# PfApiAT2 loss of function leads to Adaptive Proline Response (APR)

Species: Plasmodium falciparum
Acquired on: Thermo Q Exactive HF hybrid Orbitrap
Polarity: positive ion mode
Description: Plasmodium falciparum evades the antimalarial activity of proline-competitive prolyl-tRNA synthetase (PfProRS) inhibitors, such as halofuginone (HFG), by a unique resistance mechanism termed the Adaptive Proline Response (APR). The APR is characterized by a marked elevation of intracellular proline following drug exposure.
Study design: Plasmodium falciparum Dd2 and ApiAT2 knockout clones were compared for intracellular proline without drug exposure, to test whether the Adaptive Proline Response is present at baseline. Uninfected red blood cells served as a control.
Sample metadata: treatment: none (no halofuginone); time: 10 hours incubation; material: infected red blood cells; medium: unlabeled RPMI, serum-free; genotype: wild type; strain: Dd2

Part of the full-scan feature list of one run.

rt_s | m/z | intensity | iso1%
124 | 215.164 | 3.7e5 | -
124 | 700.571 | 3.6e5 | 51
124 | 217.107 | 3.6e5 | -
124 | 81.070 | 3.3e5 | -
124 | 359.123 | 3.3e5 | -
124 | 230.175 | 3.3e5 | -
124 | 493.258 | 3.2e5 | -
124 | 396.331 | 3.2e5 | -
124 | 424.232 | 3.1e5 | -
124 | 109.065 | 3.1e5 | -
124 | 125.096 | 3.1e5 | -
124 | 294.242 | 3.0e5 | -
124 | 127.075 | 2.9e5 | -
124 | 184.169 | 2.8e5 | -
124 | 279.093 | 2.8e5 | -
124 | 163.148 | 2.8e5 | -
124 | 125.060 | 2.7e5 | -
124 | 149.132 | 2.7e5 | -
124 | 682.560 | 2.7e5 | -
124 | 202.144 | 2.4e5 | -
124 | 83.085 | 2.4e5 | -
124 | 353.214 | 2.4e5 | -
124 | 510.436 | 2.3e5 | -
124 | 466.409 | 2.3e5 | -
124 | 249.184 | 2.3e5 | -
124 | 401.159 | 2.3e5 | -
124 | 498.399 | 2.2e5 | -
124 | 627.532 | 2.2e5 | -
124 | 623.502 | 2.2e5 | -
124 | 210.185 | 2.2e5 | -
124 | 164.863 | 2.2e5 | -
124 | 105.070 | 2.2e5 | -
124 | 151.075 | 2.1e5 | -
124 | 216.195 | 1.7e6 | 14
124 | 163.133 | 1.6e6 | 12
124 | 385.346 | 8.1e5 | 33
124 | 401.341 | 6.1e5 | -
124 | 227.211 | 4.5e5 | -
124 | 383.330 | 4.3e5 | -
124 | 170.117 | 4.0e5 | -
